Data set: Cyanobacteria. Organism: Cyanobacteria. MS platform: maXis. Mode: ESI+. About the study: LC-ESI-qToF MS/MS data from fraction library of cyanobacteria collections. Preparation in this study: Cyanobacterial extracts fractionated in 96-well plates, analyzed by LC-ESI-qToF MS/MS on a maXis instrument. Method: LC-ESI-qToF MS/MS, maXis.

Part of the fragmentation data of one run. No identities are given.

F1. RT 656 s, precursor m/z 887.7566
above 50% of base peak: 455.3125. 10-50%: 456.3160, 226.9511. below 10%: 158.9650, 329.1736, 884.4884, 466.5292, 514.8951, 429.0953, 525.8580, 720.5562, 819.4785, 236.9969, 315.1539, 457.3198, 654.4846, 456.2773, 227.0069, 441.2974, 883.8427, 467.5653, 498.8294, 362.9297, 455.4135, 593.2711, 885.3214, 529.3457, 747.1103.

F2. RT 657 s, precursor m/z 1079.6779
above 50% of base peak: 226.9483, 280.1435. 10-50%: 362.9328, 469.9259, 473.1244, 945.8623, 366.1761, 158.9648, 392.1311, 430.9138, 637.8326, 242.9218, 634.8608, 437.1841, 1076.5714, 879.5187, 631.1258, 649.4698, 417.1431, 437.8710, 504.9107, 948.9066, 1048.4341, 414.2340, 893.7697, 1013.8488, 1015.2648, 371.1592.

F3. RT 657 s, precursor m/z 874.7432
above 50% of base peak: 455.3135, 441.2970. 10-50%: 456.3183, 442.3011, 438.5027, 439.5075. below 10%: 226.9476, 362.9254, 158.9632, 457.3238, 702.8876, 171.0026, 440.5056, 458.3229, 133.0897, 443.3026, 329.1749, 307.7126, 326.8914, 845.5637, 514.8820, 374.9529, 265.9646, 409.9881, 741.8800, 316.1599, 445.1970, 497.3472.

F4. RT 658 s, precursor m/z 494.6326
above 50% of base peak: 455.3146. 10-50%: 456.3134, 226.9517. below 10%: 492.5510, 362.9267, 427.2834, 491.2887, 457.3153, 473.3143, 491.3284, 140.9718, 492.2962, 450.5196, 492.2508, 294.9488, 463.7731, 158.9635, 216.9299, 329.2447, 491.7520, 357.4061, 135.0041, 173.0181, 207.9016, 357.1548, 270.3212, 288.9170, 355.9131.

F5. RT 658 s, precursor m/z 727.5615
above 50% of base peak: 685.4358, 226.9541, 686.4390. 10-50%: 702.8508, 379.9165, 641.3749, 592.8080, 320.8693, 687.4382, 252.8779, 420.8861, 430.9123, 532.8951, 659.9379, 727.5690, 507.3321, 441.3126, 721.9613, 524.8325, 158.9613, 184.8896, 518.9306, 230.9303, 221.1503, 442.9319, 521.1498, 268.9586, 299.1090.

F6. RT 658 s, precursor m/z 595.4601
above 50% of base peak: 226.9498, 362.9265, 388.8505, 525.2867, 158.9610, 184.8950. 10-50%: 216.9240, 163.1216, 550.7422, 199.0989, 524.8406, 532.3532, 558.5643, 430.9098, 521.4315, 548.2978, 552.3827, 171.0579, 482.7645, 282.2818, 252.8793, 501.5931, 165.0908, 243.9461, 513.1984, 523.2735, 488.9713, 593.5610.

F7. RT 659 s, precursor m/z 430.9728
above 50% of base peak: 226.9504. 10-50%: 149.0216, 158.9666, 429.3096, 127.1468. below 10%: 362.9220, 320.8611, 293.1739, 415.2674, 428.2841, 361.3366, 414.8529, 227.9594, 363.0864, 237.9502, 275.1728, 133.0870, 294.9313, 311.2927, 366.3053, 397.7340, 199.1632, 414.3748, 216.1068, 365.0495, 150.0258, 429.2100, 430.9728.

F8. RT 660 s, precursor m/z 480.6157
above 50% of base peak: 441.2941. 10-50%: 442.3029, 149.0199, 270.3078, 226.9462, 228.2652, 478.7932, 477.2917, 437.3495. below 10%: 243.2811, 132.9860, 245.1159, 477.5400, 243.0825, 273.2999, 162.0137, 411.1484, 433.3366, 345.4090, 409.3990, 337.1302, 478.5100, 257.3120, 229.2789, 401.1743, 415.2299, 437.2663, 185.1330.

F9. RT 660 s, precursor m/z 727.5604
above 50% of base peak: 685.4328, 226.9518, 686.4420, 158.9628. 10-50%: 524.8309, 725.3920, 252.8752, 184.8983, 479.2462, 688.4478, 659.3698, 279.2637, 297.2393, 311.1810, 549.9573, 129.9899, 185.8946, 309.2113, 725.4709, 725.6225, 251.0149, 641.4599, 296.8929, 710.5419, 723.4997, 725.0008, 250.8821, 430.9103.

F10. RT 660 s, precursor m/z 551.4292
above 50% of base peak: 122.0956, 481.2663, 441.3037, 199.0958. 10-50%: 142.9337, 155.0758, 282.3065, 455.3090, 120.0610, 239.2597, 519.3427, 520.2864, 286.3079, 209.0507, 503.2327, 298.3527, 429.5028, 467.2590, 549.3365, 158.9583, 482.9957, 383.2007, 447.9210, 482.2712, 489.2437, 490.2522, 511.2611, 511.3331.

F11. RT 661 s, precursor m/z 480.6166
above 50% of base peak: 441.2971. 10-50%: 442.2997, 275.1607, 141.1638, 433.3307, 478.4153, 218.9270, 236.2345, 226.9588, 315.1714, 397.1433, 311.7081, 441.3545, 127.1492, 196.1085, 264.2697, 277.8922, 289.1944, 448.2795, 477.2853, 287.1472. below 10%: 149.0213, 364.8750, 462.1803, 478.5064, 222.0805, 275.0553, 414.2861.

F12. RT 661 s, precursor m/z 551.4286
above 50% of base peak: 122.0967, 481.2606. 10-50%: 123.1002, 142.9388, 482.2705, 507.5715, 333.1560, 297.3428, 135.0920, 502.3020, 481.2092, 548.8431, 150.1348, 487.9554, 311.1954, 464.5282, 549.8646, 265.1634, 226.9498, 97.9457, 530.5044, 244.1233, 265.9638, 356.2108, 401.9444, 465.2442, 492.5775, 548.5588.

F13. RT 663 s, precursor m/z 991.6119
above 50% of base peak: 158.9627, 364.9362, 362.9224, 455.3160, 456.3263, 923.7458, 367.1752, 430.9067, 307.9360, 368.1786, 243.9526, 858.8380, 305.9731, 343.1500, 226.9527, 352.9064, 985.6438, 639.8143, 651.8689, 786.2351, 985.5688, 991.6163, 297.0033, 563.2969, 654.7498, 265.9615, 159.9688, 471.0964.

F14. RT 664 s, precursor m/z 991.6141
above 50% of base peak: 280.1457, 226.9506, 989.6266, 367.1851, 455.3093, 970.4996, 366.1839, 634.8857, 243.9407, 281.1471, 988.5472, 832.9432, 410.1959, 989.7581, 577.9374, 430.9163, 839.4861, 242.9237, 924.7915. 10-50%: 129.9901, 216.9211, 218.9158, 227.1987, 328.9162, 420.8821, 548.3445, 634.8049, 660.8381.

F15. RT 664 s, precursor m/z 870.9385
above 50% of base peak: 438.5028, 455.3128, 441.2965. 10-50%: 439.5064, 456.3148, 226.9492, 442.2990, 566.9063, 498.9047, 158.9660, 457.3158. below 10%: 430.9128, 315.1597, 440.5070, 294.9420, 242.9339, 566.8759, 260.9672, 274.9213, 454.4989, 200.9608, 425.8735, 596.8868, 227.9521, 327.9389, 391.9533, 431.9174, 447.9005.

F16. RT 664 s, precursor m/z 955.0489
above 50% of base peak: 522.5970. 10-50%: 523.6013, 226.9507, 455.3073. below 10%: 524.6011, 165.0166, 265.9622, 719.8616, 362.9263, 530.8721, 276.8218, 816.5413, 432.2958, 243.9492, 784.7508, 158.9636, 482.2182, 443.9126, 502.9401, 430.9150, 431.9194, 801.7331, 447.8963, 454.5159, 456.2188, 634.8802, 463.2248, 523.5487.

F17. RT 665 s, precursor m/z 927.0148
above 50% of base peak: 494.5672. 10-50%: 495.5714, 265.9612, 226.9503, 923.0056, 430.9119. below 10%: 455.3202, 496.5827, 190.1736, 522.5981, 362.9256, 859.5252, 498.9257, 227.2073, 158.9672, 678.9784, 466.2278, 754.7063, 514.8768, 317.9154, 447.8626, 702.8695, 289.2520, 791.3651, 494.9655, 227.1357, 471.2903, 557.7604.

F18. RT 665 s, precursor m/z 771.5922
above 50% of base peak: 226.9511. 10-50%: 158.9640, 566.8911, 430.9182, 498.8994, 362.9265, 469.9164, 769.5610, 133.0917. below 10%: 108.0862, 634.8817, 634.4236, 535.3094, 228.9547, 338.2130, 385.1786, 294.9487, 351.2851, 357.2781, 337.2328, 197.9744, 314.9135, 337.1269, 459.2201, 700.6207, 726.1486, 767.6080, 185.0763.

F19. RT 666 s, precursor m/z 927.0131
above 50% of base peak: 494.5658. 10-50%: 495.5680, 226.9490, 496.5736, 923.0112. below 10%: 455.3057, 508.5810, 369.1864, 794.4355, 540.9136, 627.0867, 860.5551, 702.9048, 510.5446, 641.7578, 265.9657, 431.9068, 528.2287, 689.0698, 726.7975, 856.3016, 326.2651, 446.8690, 507.5426, 175.9464, 543.7220, 216.9269, 243.9460.

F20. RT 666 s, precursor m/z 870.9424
above 50% of base peak: 438.5032, 441.2988, 455.3130. 10-50%: 456.3166, 226.9500, 439.5058, 442.2997. below 10%: 440.5102, 498.9050, 457.3243, 430.9103, 330.7340, 362.9272, 741.8807, 495.8600, 294.9388, 401.9390, 205.1902, 252.9768, 332.8799, 158.9637, 242.2860, 599.3931, 827.2894, 315.1594, 557.8636, 595.8709, 599.8170.

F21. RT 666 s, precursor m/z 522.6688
above 50% of base peak: 455.3112. 10-50%: 456.3156, 184.8880, 270.3166, 520.5627, 228.2316. below 10%: 457.3337, 267.1762, 388.8558, 254.2822, 259.9108, 274.1430, 503.3077, 477.3577, 252.2206, 450.2112, 108.0862, 330.8462, 430.9106, 451.2505, 464.7377, 283.3258, 166.8674, 347.2054, 177.1071, 385.1396, 283.1818, 456.3527.

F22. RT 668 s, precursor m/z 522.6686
above 50% of base peak: 455.3123. 10-50%: 270.3127, 456.3198, 520.5457, 184.8890, 520.5881, 441.3095, 252.8837, 519.8300. below 10%: 135.0064, 315.1537, 413.2578, 389.2708, 520.3116, 455.2439, 457.3218, 388.8674, 442.3031, 372.1599, 177.1177, 184.9897, 226.8508, 393.8742, 519.3771, 253.0715, 443.3130, 498.4557, 142.9401.

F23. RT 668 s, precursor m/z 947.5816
above 50% of base peak: 226.9518, 947.5836, 362.9255. 10-50%: 336.9353, 469.9194, 846.7665, 401.9283, 441.2957, 741.8702, 271.9792, 172.9762, 265.9656, 509.5845, 525.3740, 522.6075, 281.1594, 511.4055, 410.2293, 439.4040, 146.9189, 442.3080, 643.1096, 128.9530, 479.8872, 631.8649, 666.8315, 877.8676, 200.9507.

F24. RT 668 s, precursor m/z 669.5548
above 50% of base peak: 667.3988, 283.2664, 226.9518, 158.9647, 362.9280. 10-50%: 537.9127, 311.2941, 330.2347, 498.8951, 173.1569, 667.6437, 213.1856, 272.1992, 320.8600, 625.3189, 666.9748, 447.1341, 254.3013, 294.9692, 519.3834, 667.4650, 667.5020, 429.2722, 529.3224, 112.9901, 137.1071, 321.8696, 404.9101.

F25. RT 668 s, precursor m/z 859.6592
above 50% of base peak: 226.9501, 441.2973, 438.5049, 158.9641, 442.3022, 430.9311. 10-50%: 439.5044, 362.9226, 112.1203, 361.0684, 388.9018, 590.4185, 266.8835, 214.2533, 242.9928, 246.9828, 252.8879, 505.4019, 242.9214, 427.2404, 801.3102, 352.8384, 455.3099, 556.8817, 517.1233, 443.3381, 441.4212, 315.1556.

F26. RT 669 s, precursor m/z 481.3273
above 50% of base peak: 441.2952, 442.3021. 10-50%: 312.0948, 339.2313, 150.0202, 219.1219, 135.1244, 141.1656, 168.1088, 226.9438, 167.0397, 456.3633, 123.0916, 188.0991, 414.2618, 245.1660, 268.2508, 278.9914, 311.1953, 117.0214, 165.0141, 243.1169, 170.0522, 314.0737, 413.2661, 294.1837, 411.2337, 478.2823.

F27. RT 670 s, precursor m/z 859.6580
above 50% of base peak: 438.5016, 441.2973. 10-50%: 226.9483, 294.9396, 442.2938, 439.5088, 362.9220, 494.5649, 127.0393, 443.1246, 689.3209, 444.8732, 546.1425, 306.8925, 315.1891, 440.5259, 388.8627, 314.2289, 173.0286, 320.8694, 427.2791, 566.8821, 129.9855, 392.9862, 514.8000, 229.0020, 266.9649, 451.8512.

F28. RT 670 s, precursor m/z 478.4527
above 50% of base peak: 441.2950. 10-50%: 475.3982, 149.0188, 475.2583, 147.0903, 196.2116, 439.1373, 459.2772, 452.9940, 127.1470, 209.0365, 184.8950, 292.1360, 371.2431, 475.7940, 442.2914, 476.2325, 221.1444, 149.0468, 434.3359, 475.3383, 197.9997, 275.1589, 284.1170, 365.7993, 389.2788, 433.3184, 270.3081.

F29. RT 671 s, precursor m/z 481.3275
above 50% of base peak: 441.2988. 10-50%: 442.3100, 479.2575, 479.3318, 443.3040, 135.0064, 284.3517, 441.4086, 141.1301, 478.7893, 188.1018, 296.9445, 175.9490, 209.0365, 242.2488, 397.1273, 127.1492, 322.3410, 479.4034, 242.0383, 276.1632, 311.1181, 229.2760, 261.1313, 391.1341, 263.2064, 478.2060. below 10%: 394.1867.

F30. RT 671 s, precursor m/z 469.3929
above 50% of base peak: 265.9651, 466.5340. 10-50%: 172.1189, 467.5289, 174.0798, 200.9571, 405.1304, 197.9813, 467.3160, 123.1178, 204.0942, 349.1846, 293.1162, 385.1786, 255.0889, 467.1725, 207.0416, 135.1151, 330.9729, 395.1707, 467.2625, 226.9538, 467.3713, 303.0730, 353.4068, 414.3710, 308.8652, 129.9866.

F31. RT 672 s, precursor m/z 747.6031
above 50% of base peak: 226.9517, 469.2784, 519.3030. 10-50%: 745.4232, 744.8250, 683.4290, 430.9097, 744.4656, 362.9333, 471.0986, 158.9659, 743.4477, 297.0199, 560.2913, 581.4105, 347.9101, 583.1585, 269.8697, 310.7425, 248.0942, 701.2210, 745.8445, 168.8888, 498.9221, 524.3343, 131.0745, 162.9422, 469.1323.

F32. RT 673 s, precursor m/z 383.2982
above 50% of base peak: 342.2220, 344.2213. 10-50%: 343.2220, 315.2060, 345.2209, 262.1452, 317.2090. below 10%: 231.1218, 381.2224, 175.0526, 245.1311, 247.1337, 220.0772, 260.1504, 272.0973, 217.0955, 300.9011, 368.3497, 168.9328, 214.0697, 296.3412, 166.0893, 348.2146, 122.1019, 203.0829, 230.0884, 361.2309, 150.0226.

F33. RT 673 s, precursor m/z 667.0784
above 50% of base peak: 226.9504, 430.9118, 158.9660. 10-50%: 362.9247, 311.2909, 665.4299, 498.9034, 283.2583, 367.2544, 498.9444, 307.1398, 272.7016, 402.9222, 663.4430, 312.1437, 598.8181, 477.4532, 488.3375, 132.0469, 253.1632, 361.0002, 554.4281, 189.0855, 411.2697, 444.3022, 661.8610, 282.9439, 384.3939.

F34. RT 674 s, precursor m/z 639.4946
above 50% of base peak: 569.4467, 570.3176, 401.9325, 283.2546, 226.9485, 569.3132, 637.3486, 265.9547, 303.1112, 501.7625, 311.3218, 363.9671, 436.9673, 555.2770. 10-50%: 333.9506, 260.8614, 199.0905, 424.9910, 338.2094, 200.9508, 225.1158, 309.2781, 502.8151, 129.9855, 158.9645, 539.3182, 636.3680, 301.0015.

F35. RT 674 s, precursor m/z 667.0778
above 50% of base peak: 226.9527, 362.9281, 430.9135. 10-50%: 663.4251, 283.2591, 173.1524, 664.9394, 498.9023, 311.2938, 158.9651, 664.4495, 364.9283, 319.8735, 137.0652, 325.1878, 663.4647, 272.2025, 595.8760, 117.0881, 587.4004, 239.0907, 665.4319, 441.2959, 531.0134, 136.1121, 294.9301, 301.2121, 495.8469.

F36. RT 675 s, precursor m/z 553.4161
above 50% of base peak: 497.2791. 10-50%: 551.3567, 498.2833, 550.6249, 551.6266, 441.2147, 550.4819. below 10%: 499.2822, 522.3189, 551.8243, 288.1501, 442.2178, 551.4761, 551.2404, 142.9400, 493.2809, 533.4241, 108.0778, 341.1845, 537.5075, 122.1022, 305.1593, 447.2486, 550.3463, 112.1163, 201.0979, 268.3197, 386.1565.

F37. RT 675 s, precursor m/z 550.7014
above 50% of base peak: 497.2794. 10-50%: 498.2815, 441.2193, 481.2638, 413.2870, 475.2930, 308.1178. below 10%: 122.0978, 482.2654, 307.1125, 288.1603, 226.9532, 191.1824, 442.2179, 111.0736, 266.1369, 504.2359, 371.1402, 510.2507, 260.0750, 283.1121, 497.1159, 548.5853, 254.2846, 330.1089, 478.3158, 143.1042, 295.3048.

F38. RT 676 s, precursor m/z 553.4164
above 50% of base peak: 497.2788. 10-50%: 551.3551, 498.2850, 550.6246, 226.9496. below 10%: 551.6324, 442.2175, 551.8320, 492.5407, 441.2179, 499.2849, 122.0966, 347.2507, 304.1451, 136.1142, 346.2354, 350.3242, 421.2318, 495.9188, 551.5516, 107.9685, 486.9283, 255.3184, 277.9160, 200.1002, 282.3097, 282.9561, 283.9834.

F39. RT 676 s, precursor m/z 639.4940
above 50% of base peak: 569.4583, 569.3152, 108.0844, 226.9513, 197.9777. 10-50%: 283.2618, 570.3159, 637.4026, 173.1625, 265.9617, 441.9408, 570.4556, 122.0979, 156.0766, 571.3077, 553.2986, 362.9309, 255.2293, 295.9482, 269.2529, 297.9955, 472.8867, 360.0603, 569.0079, 636.5170, 313.8839, 329.2092, 403.3109.

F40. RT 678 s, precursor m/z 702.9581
above 50% of base peak: 430.9128. 10-50%: 226.9511, 158.9644, 362.9276, 498.8980, 699.4948, 701.3908, 569.4485, 566.8903, 669.9675. below 10%: 119.0861, 700.5799, 654.4416, 700.4933, 227.9599, 653.4496, 271.0893, 639.3163, 294.9396, 159.9678, 568.8985, 204.0548, 252.8884, 499.9284, 699.4302, 184.8905, 283.2259, 395.2545.

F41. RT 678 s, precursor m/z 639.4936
above 50% of base peak: 569.4529, 570.4653, 569.3191. 10-50%: 158.9646, 265.9604, 226.9528, 636.4983, 637.4603, 159.9689, 469.3344, 252.8725, 570.3121, 108.0864, 636.4354, 637.5325, 637.3561, 129.9857, 329.1188, 362.9246, 170.0991, 369.2181, 437.8878, 573.2880, 364.9250, 391.3671, 231.1031, 595.4155, 637.4100.

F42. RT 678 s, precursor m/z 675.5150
above 50% of base peak: 362.9302, 469.9261, 401.9338, 430.9099, 226.9491, 291.2391. 10-50%: 640.3885, 515.3112, 672.3771, 611.3410, 109.0817, 473.9371, 437.9877, 265.9614, 239.1434, 158.9667, 406.1612, 184.0358, 310.3154, 402.9311, 441.9489, 472.9062, 229.1439, 539.4161, 541.3452, 640.4490, 312.1234, 200.9680.

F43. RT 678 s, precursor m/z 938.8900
above 50% of base peak: 494.5680. 10-50%: 226.9515, 522.5997, 634.8745, 495.5707, 496.5760, 158.9636, 362.9253, 430.9170, 523.5996, 508.5804, 228.9512, 419.3249, 803.7979, 498.9027, 327.0822, 402.9431, 566.8871, 125.0933, 656.4468. below 10%: 265.9637, 841.2757, 378.9131, 497.7683, 740.1161, 496.9295, 849.7761, 209.0368.

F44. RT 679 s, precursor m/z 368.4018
above 50% of base peak: 282.3165. 10-50%: 326.3416, 283.3181, 327.3440, 308.3339, 252.8790, 309.3334. below 10%: 201.0378, 101.0605, 308.1387, 121.0688, 301.0988, 324.3295, 353.2581, 123.0939, 284.3203, 325.2460, 298.3117, 239.2544, 145.1062, 148.0019, 259.2094, 299.1338, 328.3557, 129.9904, 190.9735, 329.3488, 133.0852.

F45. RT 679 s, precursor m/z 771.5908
above 50% of base peak: 226.9515. 10-50%: 430.9164, 122.0983, 498.8968, 634.8817, 362.9233, 158.9646, 566.8912, 469.9167, 309.1703, 494.2939. below 10%: 769.4397, 324.1200, 767.9575, 129.9858, 568.8911, 515.3613, 313.2779, 325.0845, 401.1837, 363.0118, 433.2738, 189.0834, 301.2059, 431.9162, 567.8827, 500.9152, 161.1466.

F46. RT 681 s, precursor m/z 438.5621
above 50% of base peak: 214.2509, 286.3044, 242.2865, 371.1593, 287.2321, 300.9674, 231.0790. 10-50%: 232.9796, 305.8306, 226.9502, 399.2964, 428.2388, 381.3848, 435.2309, 400.4305, 436.1738, 158.0515, 389.6722, 436.2195, 291.7012, 302.1735, 389.9669, 240.2680, 252.8726, 372.2951.

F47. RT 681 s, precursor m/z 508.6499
above 50% of base peak: 469.3287. 10-50%: 441.2977, 506.5461, 442.3010, 505.5287, 470.3309, 197.9300, 408.4425, 171.0064, 506.2846, 229.0777, 282.2756, 284.3322, 494.5547, 133.0966, 304.9698, 437.2323, 270.3086, 283.2761, 443.3013, 471.3213, 496.9651. below 10%: 147.1195, 148.0478, 306.8895, 438.7169, 373.2018, 381.1807.

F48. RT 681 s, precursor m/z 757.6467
above 50% of base peak: 226.9490, 755.4548. 10-50%: 430.9111, 755.2269, 431.8291, 284.8235, 622.9041, 694.8399, 694.4728, 271.1501, 333.9344, 498.8896, 326.8268, 684.4767, 337.1641, 727.9959, 755.8207, 326.1005, 457.3083, 754.5073, 158.9640, 566.8788, 302.1770, 624.7729, 645.6721, 748.9727, 755.6011, 757.6409.

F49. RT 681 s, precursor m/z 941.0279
above 50% of base peak: 494.5652. 10-50%: 226.9512, 523.5964, 495.5727, 522.5931, 496.5670, 362.9238, 430.9138, 294.9373, 498.9012. below 10%: 525.8405, 421.0869, 428.8691, 494.3821, 441.2899, 869.8962, 449.2752, 524.6021, 741.8736, 497.5819, 673.8969, 617.3538, 634.8796, 158.9612, 366.9007, 524.7777, 906.8098, 227.9496.

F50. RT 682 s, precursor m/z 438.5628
above 50% of base peak: 371.1636, 284.2953, 165.0218, 210.1140, 368.1707, 172.1398, 189.0173, 239.1461. 10-50%: 172.1189, 64.0898, 287.7850, 373.1626, 435.2967, 265.9727, 358.8147, 371.2240, 399.9562, 226.9496, 225.1756, 332.6732, 436.1607, 301.1776, 386.8954, 392.1228, 186.8920, 242.2834, 320.8673, 322.8666.

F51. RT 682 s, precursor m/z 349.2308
above 50% of base peak: 347.1709, 347.1369. 10-50%: 253.9493, 218.1742, 347.2553, 213.0173, 261.1058, 301.2018, 136.1163, 347.2835.
